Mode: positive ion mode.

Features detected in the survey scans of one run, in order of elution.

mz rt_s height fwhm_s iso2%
130.970 74 1.9e1 7 -
244.999 74 7.1e0 6 -
275.996 74 4.9e1 9 -
384.091 74 6.3e0 3 -
277.111 75 2.3e1 6 -
247.039 75 1.4e1 6 -
174.080 75 1.3e1 3 -
396.041 75 4.2e1 8 -
157.018 75 2.2e1 3 -
186.964 75 7.7e0 3 -
365.111 76 2.7e1 7 -
158.964 76 2.5e1 6 -
134.041 76 8.1e0 5 -
109.027 76 6.1e0 10 -
152.054 76 3.3e1 5 -
460.204 76 3.1e1 4 -
102.096 77 1.5e1 10 -
133.056 77 6.1e0 6 -
273.983 77 1.0e1 4 -
136.064 78 2.3e1 4 -
101.025 78 1.6e1 5 -
115.043 78 2.5e1 3 -
114.968 78 1.1e1 3 -
293.998 78 7.1e0 3 -
364.077 79 2.7e1 4 -
157.014 79 2.0e1 7 -
143.035 79 1.2e1 4 -
259.966 79 1.2e1 9 -
112.052 79 1.0e1 3 -
281.062 79 8.1e0 5 -
155.001 79 1.1e1 5 -
451.042 79 8.1e0 5 -
185.008 80 4.5e1 9 -
124.042 80 2.6e1 2 -
186.960 80 1.1e1 4 -
306.026 80 7.3e0 3 -
244.996 80 7.1e0 3 -
130.965 81 1.8e1 6 -
118.083 81 8.6e0 5 -
158.964 81 2.8e1 4 -
143.961 81 1.9e1 5 -
145.928 81 1.1e1 3 -
275.988 83 2.2e1 3 -
147.080 83 1.2e1 3 -
123.009 83 8.1e0 3 -
113.965 83 3.1e1 16 -
261.059 83 1.1e1 4 -
134.045 83 1.1e1 3 -
117.936 83 9.1e0 5 -
279.038 83 7.1e0 4 -
129.018 84 1.0e1 4 -
344.137 84 8.1e0 4 -
145.053 84 7.1e0 5 -
104.054 85 3.2e1 4 -
115.042 85 7.1e0 8 -
273.951 85 1.4e1 3 -
175.028 85 1.0e1 6 -
135.944 85 7.1e0 3 -
267.964 85 6.4e0 5 -
102.060 86 8.1e0 4 -
185.946 86 8.1e0 5 -
158.960 86 2.9e1 9 -
189.036 87 1.2e1 5 -
117.942 87 1.1e1 3 -
123.060 88 7.1e0 5 -
125.026 88 5.2e1 3 -
405.987 88 3.7e1 3 -
187.020 88 2.0e1 4 -
123.003 88 1.1e1 5 -
137.050 88 7.1e0 4 -
462.989 89 5.2e1 3 -
143.034 89 4.8e1 4 -
157.014 89 4.1e1 6 -
222.061 89 3.8e1 5 -
227.016 89 3.3e1 3 -
130.050 89 2.7e1 7 -
215.019 89 2.7e1 3 -
406.155 89 2.6e1 3 -
148.059 90 1.7e1 6 -
201.961 90 3.9e1 3 -
394.999 90 3.1e1 4 -
147.033 90 2.3e1 4 -
420.994 90 1.6e1 4 -
130.016 90 1.1e1 3 -
245.943 90 1.0e1 4 -
187.113 91 1.1e1 3 -
175.109 91 1.1e1 2 -
188.099 92 8.1e0 4 -
104.112 92 1.5e1 3 -
128.951 93 2.5e1 4 -
143.962 93 1.7e1 6 -
186.956 94 1.4e1 5 -
145.937 94 1.2e1 5 -
153.044 94 1.1e1 2 -
129.024 95 1.8e1 4 -
102.092 96 1.6e1 6 -
158.965 96 3.9e1 14 -
514.145 96 9.1e0 6 -
323.089 96 7.1e0 3 -
211.964 97 3.2e1 4 -
